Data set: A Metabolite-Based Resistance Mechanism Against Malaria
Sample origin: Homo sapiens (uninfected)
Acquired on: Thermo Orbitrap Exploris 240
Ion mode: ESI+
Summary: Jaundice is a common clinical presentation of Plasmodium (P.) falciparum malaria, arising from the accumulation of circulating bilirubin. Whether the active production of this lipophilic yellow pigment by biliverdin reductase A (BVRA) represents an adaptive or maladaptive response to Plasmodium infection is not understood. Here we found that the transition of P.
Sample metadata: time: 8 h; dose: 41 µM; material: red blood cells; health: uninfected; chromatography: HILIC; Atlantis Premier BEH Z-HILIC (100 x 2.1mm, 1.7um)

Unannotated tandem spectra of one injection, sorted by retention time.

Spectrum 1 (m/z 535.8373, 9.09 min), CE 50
118.0937=0.802 309.7784=0.823 323.0785=0.849 349.7224=1.000 394.2063=0.925

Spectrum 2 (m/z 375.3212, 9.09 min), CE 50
50.6742=0.941 51.4397=0.854 62.0852=0.864 72.0355=1.000 77.1867=0.822 170.1017=0.913

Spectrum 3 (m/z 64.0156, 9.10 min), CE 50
40.3660=1.000 43.3670=0.889 44.9374=0.903 52.2223=0.975

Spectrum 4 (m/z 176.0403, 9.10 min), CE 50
64.0125=0.857 108.9908=1.000

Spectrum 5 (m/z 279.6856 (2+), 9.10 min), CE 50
65.0175=0.268 120.0805=0.344 122.1088=0.261 159.4097=0.346 183.1484=0.295 206.1523=0.703 254.2600=0.286 279.6861=1.000 367.3633=0.260

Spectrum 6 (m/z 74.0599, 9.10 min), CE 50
46.0650=1.000 74.0601=0.067

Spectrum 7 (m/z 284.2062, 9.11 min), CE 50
78.9637=0.833 95.1023=1.000 138.1111=0.953 147.9231=0.963

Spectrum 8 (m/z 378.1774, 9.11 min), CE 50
57.1319=1.000 61.0860=0.897 64.5154=0.836 76.3177=0.844 95.4307=0.968

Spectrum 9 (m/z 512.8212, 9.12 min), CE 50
55.8585=1.000 64.2356=0.918 103.9418=0.861 159.2782=0.931 316.9431=0.937

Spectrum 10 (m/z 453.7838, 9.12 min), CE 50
70.7877=0.507 86.9572=0.560 141.7238=0.535 264.6234=0.551 318.7893=1.000

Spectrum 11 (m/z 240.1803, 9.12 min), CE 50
51.4571=0.791 51.7342=0.880 55.1772=0.797 69.6235=0.882 95.9120=0.795 228.4307=1.000

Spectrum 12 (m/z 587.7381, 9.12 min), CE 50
337.7937=0.810 384.3045=0.894 417.9524=0.833 466.3125=0.863 553.3860=1.000

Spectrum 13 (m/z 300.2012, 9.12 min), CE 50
53.7149=0.795 56.3772=1.000 58.8166=0.763 70.0210=0.811 89.0596=0.767 95.3976=0.745 147.5301=0.891 243.9327=0.948

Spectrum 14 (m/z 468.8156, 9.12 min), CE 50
55.5238=0.932 78.2044=0.982 87.8094=1.000 186.8142=0.902 255.3619=0.864 394.8834=0.928

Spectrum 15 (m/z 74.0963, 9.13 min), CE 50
46.0650=0.101 74.0963=1.000

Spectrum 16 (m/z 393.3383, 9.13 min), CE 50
102.1069=0.122 125.8858=0.125 250.1613=0.171 322.2530=1.000

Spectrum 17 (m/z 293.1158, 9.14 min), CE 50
55.5290=0.886 58.1031=0.836 59.5601=0.832 79.8906=1.000 80.3479=0.810 113.6778=0.781 138.8363=0.946 251.5885=0.829

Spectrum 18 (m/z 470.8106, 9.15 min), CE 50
56.3659=0.896 68.6402=0.849 134.6077=0.843 178.9561=1.000 238.9648=0.898

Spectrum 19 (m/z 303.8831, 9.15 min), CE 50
58.0650=0.327 91.0541=1.000 212.2377=0.211

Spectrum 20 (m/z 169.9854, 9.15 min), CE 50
41.2655=0.600 44.2392=0.563 44.2490=0.644 51.5383=0.579 62.9800=0.551 63.1834=0.611 116.1727=0.753 169.9864=1.000

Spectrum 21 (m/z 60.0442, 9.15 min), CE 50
42.0338=0.024 43.0178=0.351 60.0443=1.000

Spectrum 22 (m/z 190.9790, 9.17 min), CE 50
43.9828=0.824 46.9723=0.784 57.3402=1.000 64.3215=0.772 77.5954=0.860 79.8186=0.791 94.7589=0.800

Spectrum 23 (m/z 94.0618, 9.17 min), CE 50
40.0804=0.297 41.8719=0.302 43.0191=0.323 47.0532=1.000 94.0650=0.415

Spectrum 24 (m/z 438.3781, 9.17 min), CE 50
53.4432=0.777 56.2140=0.901 59.8557=0.820 62.8958=0.814 89.0594=1.000 99.5172=0.776 121.3626=0.802

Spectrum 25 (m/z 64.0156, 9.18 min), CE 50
41.2686=0.924 58.7092=1.000

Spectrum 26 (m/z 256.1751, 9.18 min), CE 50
102.0011=1.000

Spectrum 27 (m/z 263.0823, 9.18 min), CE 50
75.3411=0.932 83.5533=0.986 244.4921=1.000

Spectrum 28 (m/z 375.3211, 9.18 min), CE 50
50.5669=0.885 62.5070=0.875 65.3837=0.988 66.2558=0.883 73.3708=1.000 93.8340=0.903 240.3627=0.953

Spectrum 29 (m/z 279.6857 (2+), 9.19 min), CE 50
70.0651=0.127 84.0808=0.245 120.0806=0.192 140.5375=0.119 183.1498=0.211 206.1517=0.674 217.8997=0.091 279.6859=1.000 306.2170=0.137 519.4531=0.090

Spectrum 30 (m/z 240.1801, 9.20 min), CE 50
60.0133=0.821 77.1664=0.764 132.5334=1.000 139.6745=0.777

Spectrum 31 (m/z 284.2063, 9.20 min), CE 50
50.4430=0.871 53.4877=1.000 53.8093=0.941 72.9239=0.905 104.3346=0.813 139.6810=0.830 259.9189=0.938

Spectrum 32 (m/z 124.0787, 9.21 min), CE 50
59.0594=0.750 60.0436=0.040 77.0700=1.000 106.0682=0.193 124.0780=0.096

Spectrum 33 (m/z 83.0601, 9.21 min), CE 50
42.0338=1.000 83.0602=0.324

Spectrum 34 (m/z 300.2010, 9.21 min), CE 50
206.3314=1.000 274.0948=0.958

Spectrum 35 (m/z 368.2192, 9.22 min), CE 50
57.4328=0.921 68.6748=0.909 80.1811=0.821 84.9408=0.898 110.2948=1.000 157.0460=0.850 246.4433=0.773

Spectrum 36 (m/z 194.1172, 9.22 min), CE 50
58.0650=0.337 79.0665=0.067 107.0494=0.283 135.0439=1.000 194.1169=0.573

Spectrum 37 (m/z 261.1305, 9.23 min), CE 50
76.9504=0.406 142.1350=0.536 166.9467=0.447 261.1328=1.000

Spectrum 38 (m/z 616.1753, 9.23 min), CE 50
392.8828=0.266 393.9679=0.271 411.1519=0.239 497.1424=0.493 498.1495=1.000 557.1635=0.658 576.5802=0.280 616.1789=0.836

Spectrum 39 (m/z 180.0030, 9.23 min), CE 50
47.8413=0.911 49.0465=0.900 61.5611=0.911 94.7245=1.000 112.8284=0.951

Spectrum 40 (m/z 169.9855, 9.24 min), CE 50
40.5870=1.000 169.9864=0.811

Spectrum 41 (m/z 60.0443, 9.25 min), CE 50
42.0337=0.027 43.0178=0.350 60.0443=1.000

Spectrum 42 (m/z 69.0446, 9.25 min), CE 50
57.6410=0.124 63.9669=0.116 69.0447=1.000

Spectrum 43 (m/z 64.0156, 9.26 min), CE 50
41.7227=0.896 42.5841=1.000 44.7426=0.853

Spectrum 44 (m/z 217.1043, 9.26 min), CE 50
51.8859=0.454 52.7067=0.468 62.7146=0.508 70.6747=0.521 76.8952=0.496 79.6233=0.657 81.7580=0.628 86.5364=0.536 217.1053=1.000

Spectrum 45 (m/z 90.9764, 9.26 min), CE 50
198.7916=0.943 234.0255=0.904 244.5880=0.915 287.4219=0.925 432.0003=1.000 460.4222=0.924 714.0839=0.943 867.2069=0.949 1034.3624=0.907 1104.6307=0.930

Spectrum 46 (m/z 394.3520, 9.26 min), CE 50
63.0869=0.809 132.0775=0.880 237.1720=0.893 294.8460=1.000

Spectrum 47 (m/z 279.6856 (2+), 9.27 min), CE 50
60.0808=0.061 67.0541=0.050 70.0652=0.106 84.0808=0.214 120.0808=0.168 183.1492=0.212 206.1523=0.301 206.6551=0.044 279.6856=1.000 306.2173=0.136

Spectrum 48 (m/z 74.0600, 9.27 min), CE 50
46.0651=1.000 74.0605=0.060

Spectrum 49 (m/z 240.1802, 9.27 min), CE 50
60.2979=0.745 67.6042=0.786 71.3306=0.853 91.7618=0.738 92.4977=0.866 93.2763=0.803 106.8821=1.000 147.6118=0.854 174.3011=0.853

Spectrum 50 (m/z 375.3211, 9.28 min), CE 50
58.1451=0.990 58.2123=0.945 230.4470=1.000 301.0388=0.945

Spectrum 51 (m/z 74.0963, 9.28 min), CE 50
46.0651=0.111 74.0964=1.000

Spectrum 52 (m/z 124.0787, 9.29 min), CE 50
59.0596=0.759 77.0702=1.000 83.0609=0.362 106.0690=0.307 124.0761=0.384

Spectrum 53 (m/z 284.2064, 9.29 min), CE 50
65.7506=0.906 121.6859=0.875 135.5070=0.932 136.2197=1.000 274.1274=0.990

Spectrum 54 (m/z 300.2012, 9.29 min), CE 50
78.0883=0.684 94.8641=0.740 94.9277=0.710 108.9948=0.717 154.0178=0.893 263.8848=1.000

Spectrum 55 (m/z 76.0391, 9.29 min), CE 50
66.5077=0.993 76.0393=1.000

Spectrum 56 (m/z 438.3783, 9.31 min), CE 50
58.3933=1.000 61.6951=0.956 97.6663=0.902

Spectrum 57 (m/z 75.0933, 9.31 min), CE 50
46.0650=1.000 46.4223=0.209 47.0684=0.878 59.7311=0.256 62.0797=0.257

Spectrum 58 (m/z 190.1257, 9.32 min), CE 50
80.4672=0.723 95.0678=1.000 140.8411=0.723 168.6065=0.772 190.1275=0.873

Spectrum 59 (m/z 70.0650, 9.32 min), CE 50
70.0650=1.000

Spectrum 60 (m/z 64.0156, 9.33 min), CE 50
51.8136=1.000 62.3644=0.795
